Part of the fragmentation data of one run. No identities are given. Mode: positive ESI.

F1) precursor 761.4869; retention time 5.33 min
#Product m/z	RA
184.071	133
219.173	1000
526.292	46
540.477	299
632.335	344
664.464	192
688.395	351
723.540	89
744.457	212
761.487	761

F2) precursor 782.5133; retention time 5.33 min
#Product m/z	RA
184.072	119
219.173	99
260.163	83
303.170	35
346.177	86
564.342	104
665.469	35
724.544	99
764.560	212
782.512	1000

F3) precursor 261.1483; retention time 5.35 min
#Product m/z	RA
54.987	200
98.976	1000
99.980	379
140.001	555
141.001	107
141.037	400
158.992	113
159.030	567
160.036	313
201.060	287

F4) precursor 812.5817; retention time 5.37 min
#Product m/z	RA
184.073	238
794.570	676
812.588	1000

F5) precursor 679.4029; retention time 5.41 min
#Product m/z	RA
59.062	86
184.072	20
185.076	7
337.195	7
621.347	79
677.213	5
677.380	18
679.400	1000

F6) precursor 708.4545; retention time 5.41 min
#Product m/z	RA
88.112	215
184.073	11
501.491	22
519.497	13
524.501	49
525.503	174
621.345	164
648.495	44
649.499	252
708.451	1000

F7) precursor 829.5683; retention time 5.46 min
#Product m/z	RA
184.073	350
185.077	71
186.078	23
809.590	28
811.598	1000
829.556	821

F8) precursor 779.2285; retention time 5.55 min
#Product m/z	RA
184.072	229
355.070	90
356.070	132
357.068	128
371.101	91
372.102	133
373.100	128
374.100	94
744.196	161
779.232	1000

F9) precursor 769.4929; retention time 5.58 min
#Product m/z	RA
184.072	66
185.074	16
528.475	140
586.519	29
652.469	287
710.502	20
711.542	712
769.501	1000

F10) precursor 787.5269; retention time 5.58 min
#Product m/z	RA
184.072	114
185.076	21
444.221	45
503.293	21
638.415	20
668.440	27
727.502	19
728.458	25
769.597	229
787.528	1000

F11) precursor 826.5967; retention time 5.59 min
#Product m/z	RA
184.073	277
643.470	37
767.463	34
808.587	1000
826.597	749

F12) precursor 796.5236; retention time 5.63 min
#Product m/z	RA
146.982	38
184.073	346
465.242	52
528.478	179
613.481	325
652.470	456
711.544	1000
737.480	394
778.577	640
793.990	38

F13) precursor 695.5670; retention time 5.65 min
#Product m/z	RA
155.088	10
482.489	20
488.482	21
506.491	22
512.502	175
512.538	10
580.543	18
610.321	16
636.495	339
695.567	1000

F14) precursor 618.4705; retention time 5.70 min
#Product m/z	RA
88.112	277
313.276	45
562.363	40
562.398	135
583.377	41
618.464	1000

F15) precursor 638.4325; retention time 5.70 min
#Product m/z	RA
88.113	177
223.053	38
271.206	32
279.113	32
335.176	43
453.121	77
509.187	203
565.249	100
621.312	1000
638.435	750

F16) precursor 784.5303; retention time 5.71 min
#Product m/z	RA
184.072	142
203.142	27
219.173	1000
601.479	47
682.276	26
724.233	26
725.465	90
728.465	24
766.573	137
784.536	653

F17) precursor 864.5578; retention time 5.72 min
#Product m/z	RA
184.073	32
681.492	44
681.542	10
804.486	18
805.478	173
806.506	212
846.603	85
846.641	13
861.753	7
864.552	1000

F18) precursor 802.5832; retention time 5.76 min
#Product m/z	RA
219.175	1000
220.178	456
619.471	38
729.470	29
743.465	39
785.532	219

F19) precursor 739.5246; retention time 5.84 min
#Product m/z	RA
59.063	33
146.982	55
184.073	108
534.526	28
555.495	37
556.507	1000
680.497	631
725.556	31
737.176	36

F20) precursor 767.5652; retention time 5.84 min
#Product m/z	RA
184.071	466
542.491	234
584.505	389
650.517	308
666.476	312
708.483	188
708.501	681
709.589	1000
725.551	325
727.563	163

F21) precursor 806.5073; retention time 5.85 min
#Product m/z	RA
104.107	109
184.073	1000
185.075	52
219.174	64
588.341	51
623.501	56
747.492	172
801.554	45
803.971	77
804.012	45

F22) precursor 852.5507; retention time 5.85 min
#Product m/z	RA
184.072	120
647.501	11
669.489	134
793.477	109
793.520	20
834.603	419
849.807	9
852.554	1000

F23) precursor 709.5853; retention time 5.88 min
#Product m/z	RA
184.072	35
185.075	7
496.506	21
502.498	12
520.507	13
526.518	133
650.511	263
709.585	1000

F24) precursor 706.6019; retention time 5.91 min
#Product m/z	RA
125.000	33
184.073	1000
185.077	425
186.078	330
187.081	53
688.575	32

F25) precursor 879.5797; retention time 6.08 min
#Product m/z	RA
184.073	29
595.471	19
695.498	16
696.505	122
719.460	10
778.538	13
819.499	21
820.500	123
861.621	57
879.573	1000

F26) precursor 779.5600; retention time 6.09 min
#Product m/z	RA
146.981	109
184.073	134
574.491	163
595.469	145
596.474	801
719.462	93
720.467	1000

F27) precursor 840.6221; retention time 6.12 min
#Product m/z	RA
184.072	267
185.077	23
655.557	26
657.488	88
657.601	21
781.477	75
782.569	234
811.036	27
822.617	626
840.632	1000

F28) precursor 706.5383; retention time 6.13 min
#Product m/z	RA
184.073	870
185.076	77
706.545	1000

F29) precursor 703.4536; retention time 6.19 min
#Product m/z	RA
124.999	21
184.073	1000
685.565	27
703.455	259

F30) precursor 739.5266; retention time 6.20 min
#Product m/z	RA
146.981	20
556.507	599
680.500	1000
737.193	22

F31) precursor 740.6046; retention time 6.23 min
#Product m/z	RA
146.981	23
184.072	107
556.507	102
557.510	591
599.505	23
680.500	99
681.504	1000
738.191	25

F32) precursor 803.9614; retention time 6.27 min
#Product m/z	RA
86.097	87
146.981	76
184.073	51
198.088	41
489.239	32
599.502	88
621.485	916
732.612	52
745.478	1000
801.973	25

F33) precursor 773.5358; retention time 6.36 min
#Product m/z	RA
184.073	48
185.075	15
186.077	7
195.002	141
198.089	26
199.092	7
579.536	77
601.518	22
758.574	7
773.533	1000

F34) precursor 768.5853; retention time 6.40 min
#Product m/z	RA
184.073	300
579.535	791
751.548	48
758.573	18
768.590	1000

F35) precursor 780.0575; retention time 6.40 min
#Product m/z	RA
146.981	116
184.073	144
575.504	180
597.486	745
721.479	1000
778.043	44

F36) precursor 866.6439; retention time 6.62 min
#Product m/z	RA
184.073	181
808.587	1000
834.605	23
848.657	32
866.639	342

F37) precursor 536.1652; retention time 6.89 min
#Product m/z	RA
147.064	115
221.084	79
281.051	1000
299.063	201
326.965	176
341.019	94
415.039	261
503.109	312
519.141	225
536.166	908

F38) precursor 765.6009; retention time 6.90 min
#Product m/z	RA
184.073	156
185.075	76
186.078	78
187.080	23
577.514	18
579.536	22
580.538	127
705.487	14
706.495	54
765.601	1000

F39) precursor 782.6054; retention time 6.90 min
#Product m/z	RA
146.981	140
184.073	358
185.076	31
467.252	29
577.520	234
599.503	695
723.496	1000
780.054	33

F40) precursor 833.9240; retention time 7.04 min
#Product m/z	RA
184.073	1000
649.518	30
650.521	154
651.525	43
774.515	151
775.518	57
831.914	30

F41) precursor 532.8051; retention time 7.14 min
#Product m/z	RA
135.113	132
264.268	1000

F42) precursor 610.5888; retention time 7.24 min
#Product m/z	RA
59.062	153
215.141	20
223.051	39
271.205	20
279.116	59
283.263	128
534.517	24
575.495	22
575.533	22
610.584	1000

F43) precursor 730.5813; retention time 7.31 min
#Product m/z	RA
184.072	143
253.251	16
296.293	17
579.535	247
589.555	656
728.258	15
730.575	1000

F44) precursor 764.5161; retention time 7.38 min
#Product m/z	RA
125.000	27
184.074	1000
185.077	390
186.078	161
762.147	44

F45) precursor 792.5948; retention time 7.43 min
#Product m/z	RA
146.982	71
184.073	904
185.076	258
186.078	211
587.541	44
609.524	124
733.515	1000
788.619	100

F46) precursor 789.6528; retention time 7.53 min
#Product m/z	RA
86.097	22
125.000	57
184.073	1000
185.075	403
525.375	23
787.080	100

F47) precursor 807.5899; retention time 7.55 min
#Product m/z	RA
184.073	54
504.346	144
505.348	20
506.362	108
605.551	52
624.571	134
665.457	51
665.957	27
748.564	245
807.598	1000

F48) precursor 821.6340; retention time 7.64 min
#Product m/z	RA
184.073	93
638.586	575
761.424	69
762.579	1000

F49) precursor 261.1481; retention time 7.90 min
#Product m/z	RA
98.975	1000
99.980	690
139.997	69
141.003	232
158.993	394
159.031	363
159.043	148
159.996	148
160.036	244
200.055	221

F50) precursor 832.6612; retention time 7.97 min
#Product m/z	RA
146.981	10
184.073	32
612.610	21
630.618	34
649.517	177
773.513	199
774.635	45
803.124	25
803.628	14
832.664	1000

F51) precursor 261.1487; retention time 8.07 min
#Product m/z	RA
98.976	1000
99.979	241
140.002	370
141.006	103
141.039	34
159.032	400
159.999	164
160.038	310
201.004	123
201.056	123

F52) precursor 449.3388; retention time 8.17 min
#Product m/z	RA
59.063	447
95.083	43
162.947	142
288.196	50
301.201	103
411.313	135
419.317	197
420.318	1000
420.820	137
429.323	153

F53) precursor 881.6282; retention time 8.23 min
#Product m/z	RA
640.601	68
764.595	194
823.668	585
881.628	1000

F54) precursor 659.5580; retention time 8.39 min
#Product m/z	RA
184.069	8
377.264	5
585.554	10
641.514	11
641.625	11
659.558	1000

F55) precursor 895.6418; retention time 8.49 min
#Product m/z	RA
654.618	136
778.612	264
810.604	30
835.666	13
837.686	618
895.644	1000

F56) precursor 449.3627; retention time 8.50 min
#Product m/z	RA
59.061	134
123.118	32
410.328	96
410.836	30
411.309	44
419.338	66
428.345	310
428.826	68
428.844	234
449.360	1000

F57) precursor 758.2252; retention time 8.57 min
#Product m/z	RA
184.072	41
221.083	35
281.050	178
299.061	34
341.018	78
355.069	62
415.037	66
429.088	120
503.107	150
758.223	1000

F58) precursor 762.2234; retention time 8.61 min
#Product m/z	RA
184.072	678
185.074	29
281.050	32
283.049	55
417.039	29
431.087	33
505.106	44
506.104	29
507.109	41
762.222	1000

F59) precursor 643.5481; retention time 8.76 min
#Product m/z	RA
147.114	41
161.132	28
189.159	40
287.277	60
341.304	53
342.308	53
356.294	24
369.352	511
608.570	124
643.544	1000

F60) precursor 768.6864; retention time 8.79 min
#Product m/z	RA
88.112	84
184.073	89
467.372	81
495.404	109
579.540	66
585.497	55
627.533	51
709.520	201
750.616	101
768.680	1000

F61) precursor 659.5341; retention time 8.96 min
#Product m/z	RA
264.269	9
273.184	21
291.193	64
369.350	14
599.807	9
627.568	16
627.618	6
641.607	7
641.644	12
659.538	1000

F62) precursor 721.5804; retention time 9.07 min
#Product m/z	RA
59.062	28
347.289	7
397.274	112
451.217	10
580.535	25
719.253	7
721.577	1000

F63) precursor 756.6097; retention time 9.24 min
#Product m/z	RA
184.072	13
337.241	223
355.252	71
360.352	11
397.292	27
416.309	17
696.587	385
714.600	9
756.608	1000

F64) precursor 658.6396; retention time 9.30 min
#Product m/z	RA
360.352	181
640.629	1000
658.648	235

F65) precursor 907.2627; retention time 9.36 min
#Product m/z	RA
221.084	27
281.051	25
341.018	27
342.018	18
355.070	84
356.071	56
429.089	103
430.090	97
890.235	15
907.263	1000

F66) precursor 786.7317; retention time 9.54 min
#Product m/z	RA
184.073	534
783.616	14
786.733	1000

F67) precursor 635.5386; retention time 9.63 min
#Product m/z	RA
267.192	144
548.380	5
575.582	5
593.588	7
603.608	9
617.633	8
618.431	12
633.488	7
635.537	1000

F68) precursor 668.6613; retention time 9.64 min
#Product m/z	RA
161.131	12
283.261	121
311.291	115
369.354	55
371.098	28
591.376	39
591.600	18
608.860	18
651.642	92
668.657	1000

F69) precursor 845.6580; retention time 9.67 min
#Product m/z	RA
184.074	11
491.335	11
543.442	8
619.459	7
725.608	9
743.622	18
785.673	10
803.682	11
827.717	7
845.668	1000

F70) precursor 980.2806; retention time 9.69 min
#Product m/z	RA
221.084	25
281.053	67
341.017	32
355.071	69
369.123	18
415.038	21
429.089	104
503.108	109
963.252	19
980.282	1000

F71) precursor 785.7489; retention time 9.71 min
#Product m/z	RA
184.072	352
221.047	31
265.273	33
503.502	48
602.526	46
723.625	45
726.514	137
743.625	99
783.082	40
785.753	1000

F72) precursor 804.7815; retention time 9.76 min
#Product m/z	RA
414.267	71
507.439	64
509.458	60
522.524	481
533.461	56
540.539	184
561.488	143
575.504	181
786.773	156
804.781	1000

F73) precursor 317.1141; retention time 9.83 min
#Product m/z	RA
98.977	164
154.937	103
196.943	116
256.880	132
256.963	847
257.898	88
257.972	88
274.974	46
317.113	1000

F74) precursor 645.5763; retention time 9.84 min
#Product m/z	RA
123.114	5
525.901	21
543.900	7
587.619	11
613.603	7
627.385	12
627.614	9
627.646	13
645.580	1000

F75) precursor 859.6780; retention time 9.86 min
#Product m/z	RA
184.072	13
535.474	6
557.458	7
599.497	6
647.504	8
799.635	10
800.529	20
809.772	8
847.680	28
859.680	1000

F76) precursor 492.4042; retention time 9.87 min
#Product m/z	RA
102.127	1000
251.047	208
307.108	230
363.174	550
419.240	725
432.095	273
474.805	57
475.292	257
492.410	374

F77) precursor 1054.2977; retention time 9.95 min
#Product m/z	RA
221.085	43
281.049	69
341.017	24
355.070	141
429.088	82
503.106	86
625.541	20
873.697	88
1037.266	39
1054.298	1000

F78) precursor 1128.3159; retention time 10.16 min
#Product m/z	RA
221.084	37
281.050	39
341.018	17
355.069	102
429.088	147
503.108	48
913.728	20
913.842	27
1111.307	23
1128.319	1000

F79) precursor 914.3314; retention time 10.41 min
#Product m/z	RA
608.860	46
609.867	504
610.874	554
611.879	429
612.886	245
613.891	101
614.895	13
879.742	26
914.328	1000

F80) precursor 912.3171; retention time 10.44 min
#Product m/z	RA
591.535	100
607.856	248
608.862	302
609.868	252
610.874	186
611.880	122
612.887	85
895.779	40
905.754	44
912.318	1000

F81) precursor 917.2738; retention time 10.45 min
#Product m/z	RA
611.880	172
612.886	1000
613.893	745
614.895	114
914.392	23

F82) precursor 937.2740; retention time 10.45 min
#Product m/z	RA
591.539	9
610.944	8
611.879	35
612.887	164
613.894	122
614.895	17
879.745	65
917.280	32
917.763	26
937.274	1000

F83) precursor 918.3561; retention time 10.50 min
#Product m/z	RA
611.892	19
612.887	145
613.893	931
614.898	155
918.353	1000

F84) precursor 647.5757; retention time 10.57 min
#Product m/z	RA
264.267	125
265.269	67
278.283	107
279.283	77
343.192	55
359.297	58
369.356	53
611.641	76
629.653	100
647.575	1000

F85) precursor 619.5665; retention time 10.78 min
#Product m/z	RA
250.252	12
251.255	10
252.267	10
264.268	101
265.271	87
282.280	17
283.282	15
589.612	10
601.611	30
619.567	1000

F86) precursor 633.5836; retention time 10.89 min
#Product m/z	RA
252.268	12
253.271	10
264.268	139
265.272	116
282.278	23
283.283	14
603.628	12
615.627	43
631.533	8
633.583	1000

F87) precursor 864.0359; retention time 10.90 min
#Product m/z	RA
563.500	326
563.543	624
564.543	1000
577.511	152
578.522	216
579.534	419
589.558	381
590.557	741
591.556	270
605.557	136

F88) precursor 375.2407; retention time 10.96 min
#Product m/z	RA
119.089	210
128.954	272
162.136	245
176.153	425
232.973	220
256.970	1000
314.927	397
314.979	255
315.227	256
375.237	930

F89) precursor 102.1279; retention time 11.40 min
#Product m/z	RA
57.072	29
58.067	319
60.047	419
60.084	469
72.083	52
74.098	160
102.129	1000

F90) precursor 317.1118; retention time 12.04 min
#Product m/z	RA
80.948	31
98.976	41
172.943	14
256.964	319
256.996	27
258.990	19
274.974	51
299.162	39
299.183	21
317.115	1000

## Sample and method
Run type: pooled QC
Title: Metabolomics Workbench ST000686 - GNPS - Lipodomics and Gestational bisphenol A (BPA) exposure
